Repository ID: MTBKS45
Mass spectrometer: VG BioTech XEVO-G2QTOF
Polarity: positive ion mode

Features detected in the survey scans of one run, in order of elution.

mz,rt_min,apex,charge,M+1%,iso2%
182.963,13.56,5.2e2,-,-,-
263.864,13.56,3.5e2,-,-,-
89.508,13.58,3.3e2,-,-,-
159.960,13.59,3.5e2,-,-,-
146.939,13.59,6.3e2,-,-,-
263.868,13.59,3.4e2,-,-,-
142.961,13.59,7.3e2,-,-,-
187.961,13.59,3.9e2,-,-,-
258.885,13.60,4.1e2,-,-,-
184.986,13.60,5.7e2,-,-,-
146.936,13.60,5.0e2,-,-,-
182.983,13.60,7.3e2,-,-,-
156.969,13.61,3.8e2,-,-,-
161.970,13.62,4.7e2,-,-,-
131.930,13.62,3.4e2,-,-,-
89.941,13.62,3.3e2,-,-,-
114.972,13.63,3.4e2,-,-,-
258.888,13.63,4.4e2,1,18,-
263.863,13.63,3.5e2,-,-,-
258.888,13.66,4.9e2,-,-,-
97.969,13.66,7.9e2,-,-,-
262.857,13.66,4.3e2,-,-,-
145.954,13.66,4.6e2,-,-,-
139.966,13.66,5.4e2,-,-,-
156.965,13.67,5.4e2,-,-,-
159.973,13.67,5.1e2,1,11,-
136.953,13.68,3.8e2,-,-,-
187.963,13.68,3.6e2,-,-,-
262.860,13.69,4.0e2,-,-,-
161.973,13.70,4.4e2,-,-,-
159.962,13.71,4.3e2,-,-,-
263.867,13.71,4.0e2,-,-,-
114.969,13.71,3.6e2,-,-,-
154.969,13.72,4.4e2,-,-,-
136.949,13.72,3.9e2,-,-,-
156.967,13.72,4.7e2,-,-,-
146.938,13.74,5.5e2,-,-,-
241.884,13.74,4.2e2,-,-,-
156.969,13.74,3.9e2,-,-,-
145.955,13.75,5.2e2,-,-,-
136.953,13.75,4.4e2,-,-,-
161.970,13.75,4.4e2,1,14,-
182.964,13.75,3.9e2,-,-,-
156.966,13.77,4.0e2,-,-,-
107.951,13.77,7.9e2,-,-,-
154.969,13.77,3.4e2,-,-,-
262.860,13.80,4.6e2,-,-,-
136.955,13.80,3.3e2,-,-,-
258.888,13.81,3.4e2,-,-,-
97.972,13.81,4.4e2,-,-,-
262.857,13.81,3.3e2,-,-,-
97.970,13.83,7.1e2,-,-,-
161.970,13.84,4.7e2,-,-,-
263.869,13.84,3.5e2,-,-,-
184.988,13.85,4.1e2,-,-,-
241.885,13.85,3.8e2,-,-,-
159.964,13.86,3.9e2,-,-,-
182.959,13.86,3.4e2,-,-,-
142.962,13.87,7.2e2,-,-,-
136.954,13.87,4.4e2,-,-,-
100.934,13.87,3.4e2,-,-,-
107.951,13.88,7.7e2,-,-,-
258.887,13.88,4.3e2,-,-,-
182.964,13.88,4.1e2,-,-,-
142.964,13.90,4.6e2,-,-,-
161.971,13.90,4.2e2,-,-,-
182.965,13.91,3.4e2,-,-,-
159.971,13.92,6.5e2,-,-,-
145.955,13.93,4.9e2,-,-,-
187.961,13.94,3.5e2,-,-,-
182.963,13.95,3.8e2,-,-,-
156.967,13.97,3.8e2,-,-,-
184.986,13.97,4.3e2,-,-,-
139.964,13.98,6.8e2,-,-,-
96.959,13.98,4.8e2,-,-,-
142.959,13.99,3.6e2,-,-,-
182.986,14.00,4.8e2,-,-,-
241.886,14.00,3.4e2,-,-,-
182.962,14.01,5.0e2,-,-,-
182.987,14.01,4.3e2,-,-,-
156.967,14.02,3.7e2,-,-,-
145.955,14.07,5.2e2,-,-,-
184.987,14.07,4.3e2,-,-,-
146.938,14.08,5.9e2,-,-,-
97.971,14.09,3.6e2,-,-,-
258.889,14.09,3.4e2,-,-,-
142.962,14.10,4.8e2,-,-,-
145.957,14.10,3.8e2,-,-,-
156.966,14.10,4.7e2,-,-,-
96.962,14.11,6.1e2,-,-,-
182.985,14.11,4.2e2,-,-,-
263.867,14.11,3.4e2,-,-,-
161.971,14.13,4.7e2,-,-,-
96.964,14.16,4.0e2,-,-,-
182.987,14.16,3.5e2,-,-,-
145.955,14.17,4.4e2,-,-,-
171.149,14.17,3.7e2,-,-,-
184.987,14.19,3.6e2,-,-,-
136.953,14.19,3.5e2,-,-,-
146.938,14.19,4.0e2,-,-,-
241.884,14.19,3.8e2,-,-,-
139.965,14.21,4.1e2,-,-,-
145.955,14.22,5.0e2,-,-,-
184.985,14.22,4.4e2,-,-,-
96.964,14.23,3.5e2,-,-,-
164.949,14.25,3.3e2,-,-,-
136.952,14.25,3.8e2,-,-,-
136.956,14.28,4.6e2,-,-,-
161.970,14.28,4.1e2,-,-,-
156.966,14.28,3.4e2,-,-,-
184.986,14.30,3.8e2,-,-,-
97.967,14.30,4.2e2,-,-,-
142.964,14.30,5.3e2,-,-,-
146.936,14.31,4.6e2,-,-,-
97.970,14.32,5.3e2,-,-,-
182.986,14.33,5.3e2,-,-,-
142.959,14.35,4.0e2,-,-,-
145.955,14.35,5.2e2,-,-,-
159.962,14.35,4.0e2,-,-,-
107.952,14.36,4.3e2,-,-,-
184.986,14.39,4.1e2,1,18,-
159.973,14.40,5.5e2,-,-,-
156.967,14.41,4.4e2,-,-,-
142.959,14.42,4.8e2,-,-,-
161.970,14.44,3.6e2,-,-,-
146.937,14.46,3.3e2,-,-,-
143.958,14.47,7.2e2,-,-,-
146.939,14.48,3.5e2,-,-,-
145.929,14.49,7.9e2,-,-,-
161.972,14.49,3.5e2,-,-,-
161.970,14.53,5.0e2,-,-,-
142.962,14.56,7.2e2,-,-,-
159.968,14.57,7.6e2,-,-,-
241.883,14.57,3.6e2,-,-,-
182.961,14.57,5.1e2,-,-,-
182.987,14.58,5.0e2,-,-,-
182.965,14.58,4.4e2,-,-,-
107.952,14.59,4.7e2,-,-,-
258.887,14.59,3.7e2,-,-,-
241.886,14.59,3.7e2,-,-,-
182.986,14.61,4.4e2,1,10,-
107.952,14.61,4.1e2,-,-,-
161.969,14.64,3.6e2,-,-,-
146.937,14.64,3.6e2,-,-,-
136.950,14.67,3.4e2,-,-,-
159.972,14.68,5.2e2,-,-,-
107.952,14.71,4.2e2,-,-,-
182.963,14.71,3.8e2,-,-,-
184.987,14.71,3.7e2,-,-,-
145.956,14.71,5.2e2,-,-,-
156.968,14.72,4.3e2,-,-,-
161.972,14.72,4.0e2,-,-,-
114.973,14.73,3.4e2,-,-,-
159.970,14.73,7.2e2,-,-,-
145.933,14.74,5.3e2,-,-,-
182.986,14.74,5.2e2,-,-,-
159.967,14.76,7.0e2,-,-,-
161.967,14.77,3.6e2,-,-,-
118.943,14.79,7.7e2,-,-,-
159.970,14.80,5.2e2,-,-,-
159.967,14.80,7.9e2,-,-,-
145.955,14.81,4.0e2,-,-,-
182.963,14.82,4.1e2,1,18,-
159.964,14.82,5.7e2,-,-,-
159.973,14.82,4.1e2,-,-,-
241.885,14.82,4.2e2,-,-,-
159.969,14.85,7.8e2,-,-,-
161.969,14.86,4.0e2,-,-,-
145.956,14.87,4.9e2,-,-,-
171.150,14.87,5.0e2,-,-,-
184.987,14.87,3.5e2,-,-,-
107.951,14.87,4.9e2,-,-,-
241.884,14.91,4.8e2,-,-,-
97.972,14.93,4.0e2,-,-,-
182.986,14.93,7.4e2,-,-,-
107.953,14.94,3.7e2,-,-,-
145.928,14.95,4.3e2,-,-,-
145.931,14.96,5.5e2,-,-,-
182.985,14.96,4.6e2,-,-,-
159.967,14.97,7.1e2,-,-,-
184.986,14.99,3.9e2,-,-,-
